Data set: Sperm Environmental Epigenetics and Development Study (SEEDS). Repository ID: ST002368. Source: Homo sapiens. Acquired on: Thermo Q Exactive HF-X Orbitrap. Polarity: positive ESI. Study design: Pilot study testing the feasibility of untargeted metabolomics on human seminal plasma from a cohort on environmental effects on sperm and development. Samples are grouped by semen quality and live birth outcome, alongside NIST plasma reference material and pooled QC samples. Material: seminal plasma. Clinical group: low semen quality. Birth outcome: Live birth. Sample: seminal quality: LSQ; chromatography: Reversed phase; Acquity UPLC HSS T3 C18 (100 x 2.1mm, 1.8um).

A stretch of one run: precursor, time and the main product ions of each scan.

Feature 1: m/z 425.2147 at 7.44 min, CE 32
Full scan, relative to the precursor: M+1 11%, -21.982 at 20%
# mass|rel. int. %
84.0445|8
84.0806|13
110.0714|12
129.1019|8
425.2165|100

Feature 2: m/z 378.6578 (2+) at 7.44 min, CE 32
# mass|rel. int. %
84.0439|8
86.0965|74
88.0390|8
267.0762|11
300.1024|40
322.1138|15
356.6450|100
357.1497|24
378.6570|62
412.1758|11

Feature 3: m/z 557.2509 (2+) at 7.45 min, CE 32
# mass|rel. int. %
84.0444|6
84.0808|8
86.0967|10
110.0717|8
120.0816|8
129.1023|10
136.0756|7
499.7333|7
506.7275|7
557.2516|100

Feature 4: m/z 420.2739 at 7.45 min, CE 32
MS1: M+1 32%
# mass|rel. int. %
70.0651|95
72.0810|44
84.0807|49
110.0711|39
129.1023|76
201.7741|42
299.9770|37
302.7799|81
402.2666|100

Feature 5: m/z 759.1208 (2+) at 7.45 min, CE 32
# mass|rel. int. %
106.0506|11
110.0717|100
120.0809|16
129.1023|41
130.0501|33
136.0764|14
147.0767|34
462.2959|61
463.2999|13
693.0858|15

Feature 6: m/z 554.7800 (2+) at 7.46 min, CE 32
# mass|rel. int. %
86.0965|52
110.0714|27
129.1024|67
136.0757|24
217.0820|56
244.1295|41
245.0769|100
358.1622|49
539.2449|30
638.3149|24

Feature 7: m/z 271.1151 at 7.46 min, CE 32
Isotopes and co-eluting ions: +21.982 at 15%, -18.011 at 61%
# mass|rel. int. %
84.9596|73
123.0418|45
197.0787|100
200.9169|94
228.9135|53
256.9069|100

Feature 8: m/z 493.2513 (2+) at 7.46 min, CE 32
# mass|rel. int. %
72.0809|92
113.0708|31
114.0555|15
195.1120|15
212.1395|100
239.1487|15
240.1337|47
532.2740|81
647.2974|42
746.3690|69

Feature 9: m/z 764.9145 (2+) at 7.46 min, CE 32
# mass|rel. int. %
110.0715|89
120.0816|34
129.1025|91
185.1649|61
244.1309|41
257.1218|44
258.1052|32
518.2582|100
617.3252|62
716.3943|33

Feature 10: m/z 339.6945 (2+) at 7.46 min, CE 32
# mass|rel. int. %
70.0653|100
100.1122|62
141.1031|21
146.1189|12
167.0343|27
169.0976|18
211.6236|13
229.1565|25
326.2061|18
450.2330|24

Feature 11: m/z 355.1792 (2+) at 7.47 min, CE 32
# mass|rel. int. %
86.0968|31
110.0713|47
112.1122|34
136.0763|14
148.1129|9
156.0771|100
227.1382|70
269.1628|9
355.1768|61
455.2262|25

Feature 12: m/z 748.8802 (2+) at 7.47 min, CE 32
# mass|rel. int. %
110.0715|54
120.0813|14
129.1027|24
136.0757|12
235.1208|7
460.2837|12
465.2271|6
506.2822|14
619.8322|6
748.8773|100

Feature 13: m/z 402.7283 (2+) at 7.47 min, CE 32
# mass|rel. int. %
84.0807|45
84.3785|17
86.0963|100
159.0768|25
245.1870|43
272.1610|23
402.7338|49

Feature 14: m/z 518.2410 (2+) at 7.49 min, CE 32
# mass|rel. int. %
105.0661|43
188.0706|90
203.0661|63
205.0973|62
509.2361|49
518.2416|77
603.3239|76
732.3685|100
733.3674|32
833.4130|36

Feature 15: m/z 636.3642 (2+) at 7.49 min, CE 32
# mass|rel. int. %
101.0710|51
102.0550|25
110.0715|63
129.1024|36
130.0497|100
147.0766|92
185.1648|60
213.1601|29
261.1556|25
931.5109|21

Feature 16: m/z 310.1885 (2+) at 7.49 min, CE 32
# mass|rel. int. %
86.0965|79
110.0715|42
156.0770|100
251.1479|16
269.1594|43
292.1770|35
297.1833|16
315.1958|25
470.2675|29
488.2803|17

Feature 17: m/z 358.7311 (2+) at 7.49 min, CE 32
# mass|rel. int. %
74.0601|20
86.0964|44
101.0710|13
129.1023|17
147.1129|22
187.1441|100
215.1392|33
243.1332|15
260.1967|17
502.3228|27

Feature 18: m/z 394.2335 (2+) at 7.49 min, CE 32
# mass|rel. int. %
70.0653|28
86.0965|54
116.0707|64
117.0741|26
120.0809|100
121.0843|65
187.1072|35
264.1426|23
265.1432|33
279.1235|31

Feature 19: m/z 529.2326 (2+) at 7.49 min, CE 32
# mass|rel. int. %
86.0964|5
110.0716|4
188.0694|3
201.1224|4
225.0461|4
428.2039|11
428.7058|5
436.1910|11
529.2325|100
833.4170|5

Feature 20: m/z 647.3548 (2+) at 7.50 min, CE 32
# mass|rel. int. %
110.0715|100
129.1021|21
147.0761|15
159.0921|25
596.0333|23
596.2820|15
642.0410|31
642.2947|29
642.5494|18
794.3709|18

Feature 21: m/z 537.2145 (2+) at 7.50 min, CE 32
# mass|rel. int. %
84.0445|57
86.0965|48
101.0705|13
110.0717|21
159.0924|24
201.1239|38
515.1994|36
515.7093|13
528.2112|17
537.2087|100

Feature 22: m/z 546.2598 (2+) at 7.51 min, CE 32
# mass|rel. int. %
120.0813|100
249.1240|11
267.1339|30
399.1984|52
399.7012|14
413.1964|12
615.2500|27
797.3973|10
825.3872|33
826.3803|10

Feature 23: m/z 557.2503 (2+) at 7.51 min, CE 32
# mass|rel. int. %
84.0440|6
84.0812|11
86.0966|14
110.0715|14
120.0813|8
129.1027|13
442.7156|14
548.7364|10
549.2321|5
557.2510|100

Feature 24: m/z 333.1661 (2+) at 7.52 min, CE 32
# mass|rel. int. %
86.0965|39
88.0393|17
110.0715|54
141.1024|13
156.0769|90
183.1128|11
201.1236|100
280.6456|13
437.2145|62
438.2134|13

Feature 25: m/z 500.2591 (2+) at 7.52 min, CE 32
# mass|rel. int. %
70.0652|17
72.0809|96
113.0710|33
201.1235|21
212.1395|100
240.1342|54
532.2742|38
661.3162|47
760.3838|78
761.3884|20

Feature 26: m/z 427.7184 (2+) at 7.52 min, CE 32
# mass|rel. int. %
75.0552|32
101.0710|43
110.0722|100
136.0767|53
221.1054|35
319.1382|32
409.7085|49
410.2072|57
418.7154|48
430.1674|33

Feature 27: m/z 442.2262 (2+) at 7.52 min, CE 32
# mass|rel. int. %
72.0810|40
86.0963|40
110.0717|79
136.0766|100
136.0966|30
201.1249|35
358.0181|26
379.0940|23
492.8308|21
759.0389|27

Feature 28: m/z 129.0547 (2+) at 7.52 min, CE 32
# mass|rel. int. %
58.0653|4
83.0689|5
84.0445|29
84.0809|18
97.0046|6
112.1121|45
113.0191|18
115.0146|100
127.0347|19
133.0250|11

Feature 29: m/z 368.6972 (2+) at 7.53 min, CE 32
# mass|rel. int. %
95.0850|40
115.0770|23
129.5269|21
147.1185|28
175.1196|60
297.1826|39
302.8096|45
333.2071|35
350.2003|100
651.6857|21

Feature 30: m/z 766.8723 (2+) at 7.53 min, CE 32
# mass|rel. int. %
110.0715|100
120.0809|69
121.0844|13
129.1024|50
136.0758|25
195.0870|31
245.0765|17
379.7047|13
761.6030|13
761.8588|18

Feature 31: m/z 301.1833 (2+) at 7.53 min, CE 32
# mass|rel. int. %
59.6148|44
86.0965|100
86.4122|52
116.0711|55
163.8449|50
192.5379|52
283.0512|82
303.0580|90

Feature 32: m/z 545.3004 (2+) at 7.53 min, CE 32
# mass|rel. int. %
84.0446|58
84.0809|21
86.0965|84
110.0717|71
120.0808|32
129.1022|24
136.0754|35
186.1233|24
545.3050|100
702.3529|20

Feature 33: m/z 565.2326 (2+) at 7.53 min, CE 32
# mass|rel. int. %
84.0448|30
84.0810|24
86.0961|42
110.0713|100
120.0808|47
129.1030|39
136.0766|27
156.0765|20
213.1006|26
556.2388|17

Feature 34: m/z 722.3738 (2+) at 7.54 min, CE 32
# mass|rel. int. %
101.0711|6
110.0717|20
120.0813|5
129.1023|31
136.0758|41
204.1347|5
221.0970|5
240.1363|5
717.8655|4
722.3706|100

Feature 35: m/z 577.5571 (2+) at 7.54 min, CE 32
# mass|rel. int. %
84.0444|21
86.0965|100
110.0714|15
120.0809|54
129.1023|16
136.0758|31
233.1648|26
581.2873|15
630.8210|17
687.3658|15

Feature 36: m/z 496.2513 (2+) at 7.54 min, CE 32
# mass|rel. int. %
72.0809|35
86.0965|50
110.0717|42
120.0812|36
129.1024|29
136.0757|47
201.1236|100
229.1179|20
496.2572|54
763.3861|42

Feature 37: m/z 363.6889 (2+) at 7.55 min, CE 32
# mass|rel. int. %
110.0714|77
116.0709|28
136.0757|74
167.0925|34
178.0618|33
195.0872|100
297.1878|28
336.6731|41
345.6770|32
376.1619|52

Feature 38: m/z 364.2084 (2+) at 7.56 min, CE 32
# mass|rel. int. %
110.0715|78
116.0706|38
133.0614|40
136.0756|75
167.0927|38
178.0607|34
195.0876|100
336.6719|40
376.1616|64
484.3287|37

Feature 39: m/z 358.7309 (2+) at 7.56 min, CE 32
# mass|rel. int. %
84.0446|26
84.0809|19
86.0964|51
110.0715|28
129.1018|21
147.1141|24
187.1447|100
215.1404|27
349.6569|19
502.3211|31

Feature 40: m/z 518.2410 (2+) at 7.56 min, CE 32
# mass|rel. int. %
72.0810|43
84.0447|41
84.0807|38
86.0967|100
110.0718|71
120.0808|48
129.1020|43
136.0750|36
518.2485|72
732.3779|40

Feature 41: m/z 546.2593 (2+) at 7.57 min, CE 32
# mass|rel. int. %
84.0447|28
86.0965|44
110.0716|62
120.0810|50
141.1030|28
186.1237|100
201.1258|27
462.2973|30
712.3723|87
712.8703|63

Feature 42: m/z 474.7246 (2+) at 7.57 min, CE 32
# mass|rel. int. %
84.0445|25
126.0551|30
144.0656|94
188.0707|61
189.0873|100
199.0711|32
205.0974|37
217.0823|45
603.3257|55
732.3700|70

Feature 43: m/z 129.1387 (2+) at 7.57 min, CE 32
# mass|rel. int. %
58.0653|4
84.0444|44
84.0808|30
97.0041|6
112.1122|41
113.0190|17
115.0147|100
127.0345|18
129.1385|29
133.0260|10

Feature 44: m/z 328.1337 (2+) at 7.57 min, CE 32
# mass|rel. int. %
84.0445|13
86.0965|55
271.5932|4
300.0506|4
319.1273|5
319.6216|8
328.1341|100
383.0899|6
411.0819|5
542.1760|14

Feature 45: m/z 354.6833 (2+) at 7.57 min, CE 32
# mass|rel. int. %
86.0960|30
110.0711|78
136.0752|71
156.0780|39
167.0926|32
178.0607|33
195.0865|100
227.1395|38
336.6729|33
376.1609|54

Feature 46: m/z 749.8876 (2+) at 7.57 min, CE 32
# mass|rel. int. %
110.0717|100
120.0812|23
129.1023|35
136.0758|29
226.1205|9
508.3012|11
666.3167|13
749.8904|68
918.4286|11
918.7865|16

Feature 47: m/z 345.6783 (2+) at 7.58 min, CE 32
# mass|rel. int. %
84.0813|30
86.0963|38
110.0724|100
122.0726|27
136.0764|77
149.0934|25
167.0930|36
178.0609|27
195.0885|93
376.1597|47

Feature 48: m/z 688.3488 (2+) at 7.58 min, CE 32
# mass|rel. int. %
101.0709|15
110.0716|45
120.0811|57
129.1022|60
136.0759|39
201.1249|10
207.1137|13
245.0781|11
460.2771|10
688.3460|100

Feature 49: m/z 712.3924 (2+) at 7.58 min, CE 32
# mass|rel. int. %
101.0709|20
110.0712|51
129.1024|31
136.0757|100
147.0769|18
223.1081|57
251.1017|30
837.4355|27
893.9701|27
943.4974|22

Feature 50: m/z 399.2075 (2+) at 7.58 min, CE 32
# mass|rel. int. %
57.5023|58
74.4373|49
86.0971|75
110.0717|100
203.0516|50
217.0633|99
281.2058|49
390.2086|59
399.2079|78

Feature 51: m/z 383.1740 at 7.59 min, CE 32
# mass|rel. int. %
206.0879|66
207.0982|93
216.1895|66
316.0913|73
365.1595|100

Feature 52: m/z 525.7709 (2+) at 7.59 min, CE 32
# mass|rel. int. %
84.0445|42
84.0811|22
86.0966|40
101.0713|12
110.0716|100
129.1019|23
201.1230|33
507.2348|14
516.7642|12
525.7647|21

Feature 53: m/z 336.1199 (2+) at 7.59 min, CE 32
# mass|rel. int. %
84.0444|12
86.0965|100
132.1019|35
270.0167|8
292.0959|8
298.0122|12
327.6097|8
336.1216|33
381.0470|8
427.0538|20

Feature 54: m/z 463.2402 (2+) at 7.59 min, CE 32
# mass|rel. int. %
70.0653|86
84.0445|20
86.0966|22
203.1028|100
244.0924|24
355.1240|29
472.2896|23
571.3577|23
610.2953|31
723.3818|23

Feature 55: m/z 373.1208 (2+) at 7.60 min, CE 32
# mass|rel. int. %
86.0963|45
102.0548|43
136.0759|57
181.0598|37
209.0555|47
244.0932|41
247.1074|43
292.6061|100
328.5966|68
356.1010|44

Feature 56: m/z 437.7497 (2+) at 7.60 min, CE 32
# mass|rel. int. %
70.0654|43
86.0965|70
110.0715|49
173.1282|100
187.1081|67
315.1972|18
414.7434|17
437.7538|36
460.2837|45
674.3653|27

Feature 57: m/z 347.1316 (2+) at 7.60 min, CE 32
# mass|rel. int. %
53.2964|17
56.3425|16
86.0965|100
88.7626|16
90.1627|16
100.9392|21
187.4934|17
213.0974|16
308.1182|18
646.1923|18

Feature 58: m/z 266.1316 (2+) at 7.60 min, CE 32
# mass|rel. int. %
69.0702|18
88.0387|33
110.0715|100
120.0811|71
141.1026|29
166.0871|25
201.1236|33
219.8992|22
237.9088|33
303.1451|92

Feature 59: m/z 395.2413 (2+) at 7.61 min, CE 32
# mass|rel. int. %
86.0968|100
110.0718|45
177.9845|33
187.1097|41
307.6093|36

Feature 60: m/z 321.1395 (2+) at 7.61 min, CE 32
# mass|rel. int. %
67.5403|24
86.0966|90
110.0705|32
132.1024|39
147.9866|26
201.4718|29
289.1087|100
291.5674|29
302.7585|34
302.8214|38
